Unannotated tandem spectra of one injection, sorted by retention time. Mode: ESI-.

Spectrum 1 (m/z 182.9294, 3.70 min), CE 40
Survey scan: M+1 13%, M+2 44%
61.987 999
182.929 531
146.970 106
63.891 28

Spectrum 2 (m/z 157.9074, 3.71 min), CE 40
130.983 999
102.988 342
114.988 202
86.993 196
61.987 182
157.907 139
70.998 110
125.872 73
131.984 71
127.869 31
122.893 25
115.920 21
103.989 21
100.933 17

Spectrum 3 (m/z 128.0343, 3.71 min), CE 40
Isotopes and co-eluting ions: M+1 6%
128.034 999
60.106 130
88.039 115

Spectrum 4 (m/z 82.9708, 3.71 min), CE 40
67.038 999
80.103 912
66.061 831
80.066 776

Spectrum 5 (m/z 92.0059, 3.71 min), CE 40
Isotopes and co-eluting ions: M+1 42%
69.510 999
54.928 974

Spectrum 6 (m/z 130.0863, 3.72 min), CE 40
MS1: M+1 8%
130.086 999
102.987 294
86.992 76

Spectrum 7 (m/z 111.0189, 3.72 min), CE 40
111.019 999
80.063 166
80.120 155

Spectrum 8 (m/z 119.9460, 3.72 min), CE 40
61.987 999
92.959 615
76.964 115
79.379 88
57.631 81
85.371 77

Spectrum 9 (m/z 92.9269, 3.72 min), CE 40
92.927 999
80.135 84
50.630 72
53.948 71

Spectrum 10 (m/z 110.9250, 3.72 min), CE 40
111.018 999
110.925 826

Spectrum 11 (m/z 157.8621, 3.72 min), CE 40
130.983 999
102.988 285
86.993 194
114.988 183
61.987 179
157.862 113
70.998 99
125.872 65
131.984 61
127.869 28
122.894 22
87.993 17
141.868 15
103.989 14

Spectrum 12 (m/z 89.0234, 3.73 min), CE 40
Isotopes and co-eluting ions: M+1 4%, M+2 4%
89.023 999
71.013 25
87.008 19

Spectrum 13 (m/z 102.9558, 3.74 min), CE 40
92.960 999
65.718 968

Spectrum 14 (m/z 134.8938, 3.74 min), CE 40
134.894 999
92.024 268
99.924 50
57.028 23

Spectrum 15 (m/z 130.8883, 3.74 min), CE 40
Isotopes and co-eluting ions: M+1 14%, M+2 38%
130.888 999
102.987 97
115.919 29
128.959 24

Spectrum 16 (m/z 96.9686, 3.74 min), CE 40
78.958 999
79.956 94

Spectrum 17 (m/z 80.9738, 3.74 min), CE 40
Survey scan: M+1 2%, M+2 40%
61.687 999

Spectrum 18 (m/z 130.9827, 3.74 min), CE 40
102.988 999
115.920 417

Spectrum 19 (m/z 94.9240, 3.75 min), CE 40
78.958 999
94.924 319
79.956 123

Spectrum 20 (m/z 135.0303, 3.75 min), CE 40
135.030 999
92.024 767

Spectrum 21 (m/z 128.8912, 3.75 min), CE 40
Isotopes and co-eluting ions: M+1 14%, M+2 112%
128.891 999
102.988 84
84.429 24
90.245 24

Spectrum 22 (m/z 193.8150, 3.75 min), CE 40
160.841 999
158.846 104
193.816 40
61.987 16
160.889 14

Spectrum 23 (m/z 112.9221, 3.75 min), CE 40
112.922 999
102.988 252
97.930 227
56.747 208
108.329 180
71.164 173

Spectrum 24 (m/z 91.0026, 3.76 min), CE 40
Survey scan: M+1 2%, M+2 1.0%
59.181 999
75.645 873

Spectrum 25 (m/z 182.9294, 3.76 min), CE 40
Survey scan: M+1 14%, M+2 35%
61.987 999
182.929 555
146.970 96
141.869 24

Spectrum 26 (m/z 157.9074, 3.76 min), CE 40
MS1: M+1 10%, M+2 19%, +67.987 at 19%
130.983 999
102.988 333
114.988 200
86.993 187
61.987 183
157.907 148
70.998 113
125.872 71
131.984 69
127.869 28
103.989 23
115.919 18
141.867 18
100.933 16

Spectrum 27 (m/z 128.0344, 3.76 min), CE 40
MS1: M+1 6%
128.034 999
117.340 106

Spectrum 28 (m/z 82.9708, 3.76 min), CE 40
55.514 999
79.615 917
79.911 910

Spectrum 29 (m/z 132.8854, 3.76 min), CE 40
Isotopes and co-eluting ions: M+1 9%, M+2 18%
132.885 999
92.024 453
115.919 90

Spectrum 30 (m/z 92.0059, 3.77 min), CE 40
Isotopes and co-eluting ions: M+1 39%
77.093 999

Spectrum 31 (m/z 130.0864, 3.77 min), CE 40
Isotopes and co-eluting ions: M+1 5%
130.086 999
102.988 332

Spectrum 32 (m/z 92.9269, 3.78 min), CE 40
92.927 999
78.134 73
80.061 68

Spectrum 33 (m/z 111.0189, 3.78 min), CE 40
111.019 999
68.995 180

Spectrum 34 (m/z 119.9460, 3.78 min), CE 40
61.987 999
92.959 588
79.284 114
94.029 102
62.852 85

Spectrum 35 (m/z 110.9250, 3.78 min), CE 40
110.925 999
60.312 195
75.443 187
83.283 164

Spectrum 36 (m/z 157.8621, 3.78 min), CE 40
130.983 999
102.988 298
86.993 196
114.988 190
61.987 187
157.863 119
70.998 97
125.872 69
131.984 64
127.869 27
103.988 19
122.893 16
100.933 16
87.994 14

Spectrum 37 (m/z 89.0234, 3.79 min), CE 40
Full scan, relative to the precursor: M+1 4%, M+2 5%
89.023 999
71.013 23
87.007 20

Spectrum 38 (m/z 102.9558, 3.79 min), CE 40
92.958 999
62.612 613

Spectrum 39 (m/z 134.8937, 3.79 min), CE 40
134.893 999
92.024 325
99.925 28
93.032 27

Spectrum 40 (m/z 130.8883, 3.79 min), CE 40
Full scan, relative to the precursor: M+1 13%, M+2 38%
130.888 999
102.987 122
85.064 28
73.932 24
89.889 22

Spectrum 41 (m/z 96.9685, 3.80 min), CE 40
78.958 999
79.956 106

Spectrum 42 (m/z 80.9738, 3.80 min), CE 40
76.344 999

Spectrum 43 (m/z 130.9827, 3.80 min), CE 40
102.988 999
115.919 313
58.002 213
107.119 163
102.974 154
79.883 152

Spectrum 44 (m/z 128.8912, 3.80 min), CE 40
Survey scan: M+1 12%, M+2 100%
128.891 999
102.988 81
61.987 38
68.076 24

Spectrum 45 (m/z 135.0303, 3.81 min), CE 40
135.030 999
92.024 776
92.012 99
93.034 80

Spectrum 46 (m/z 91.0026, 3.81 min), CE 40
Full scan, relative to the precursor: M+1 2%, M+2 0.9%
91.028 999

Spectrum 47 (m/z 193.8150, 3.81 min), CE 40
160.841 999
158.846 94
193.815 36
160.818 22
61.987 14
160.890 13

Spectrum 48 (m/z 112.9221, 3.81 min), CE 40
112.922 999
97.930 251
102.988 193
80.070 164

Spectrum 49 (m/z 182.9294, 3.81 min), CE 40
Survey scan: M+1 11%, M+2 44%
61.987 999
182.929 495
146.969 77
148.970 25
94.916 19
127.000 19

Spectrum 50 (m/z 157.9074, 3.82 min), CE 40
130.983 999
102.988 320
61.987 201
114.988 190
86.993 188
157.907 155
70.998 101
131.984 71
125.873 68
127.869 26
115.920 24
103.989 20
122.893 19
100.932 16

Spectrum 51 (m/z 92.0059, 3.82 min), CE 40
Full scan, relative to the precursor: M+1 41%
68.019 999
62.880 992

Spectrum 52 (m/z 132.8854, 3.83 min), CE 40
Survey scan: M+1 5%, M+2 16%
132.885 999
92.024 407
115.919 138
113.005 67
87.057 63
88.969 61

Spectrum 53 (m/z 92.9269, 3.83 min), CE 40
92.927 999

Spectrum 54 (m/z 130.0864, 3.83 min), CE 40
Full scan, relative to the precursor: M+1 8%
130.087 999
102.988 381
87.045 86

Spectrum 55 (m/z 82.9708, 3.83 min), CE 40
80.149 999
52.128 964
60.029 923
62.196 897
75.481 860
57.296 852
51.673 848
81.387 780
61.808 772
67.174 753
68.099 752
59.852 737
51.294 737
51.201 722

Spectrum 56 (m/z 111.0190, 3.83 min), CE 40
111.019 999
102.000 152
58.020 134

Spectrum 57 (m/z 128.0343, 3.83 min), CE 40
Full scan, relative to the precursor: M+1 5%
128.035 999
104.074 141
102.438 137
69.726 135

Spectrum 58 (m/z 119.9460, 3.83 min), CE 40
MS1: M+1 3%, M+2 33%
61.987 999
92.959 646
76.964 104
80.052 103
80.063 97
69.972 92

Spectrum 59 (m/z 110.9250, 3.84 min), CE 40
110.925 999
88.608 142
84.582 137
89.486 135

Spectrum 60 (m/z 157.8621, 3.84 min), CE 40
130.983 999
102.988 314
86.993 191
61.987 185
114.988 177
157.863 113
70.998 110
131.984 63
125.872 61
127.869 33
122.893 20
100.932 18
103.989 18
115.920 15

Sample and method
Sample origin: Homo sapiens
MS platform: Thermo Q Exactive HF-X Orbitrap
Strain: SNU-668 Erastin-resistant
Method: negative ion mode
Genotype: ESRP1 knockdown (shRNA)
Material: gastric cancer cells
Sample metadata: chromatography: Reversed phase; ACQUITY UPLC HSS T3 (100 x 2.1 mm, 1.8 µm); treatment: Knockout
Dataset: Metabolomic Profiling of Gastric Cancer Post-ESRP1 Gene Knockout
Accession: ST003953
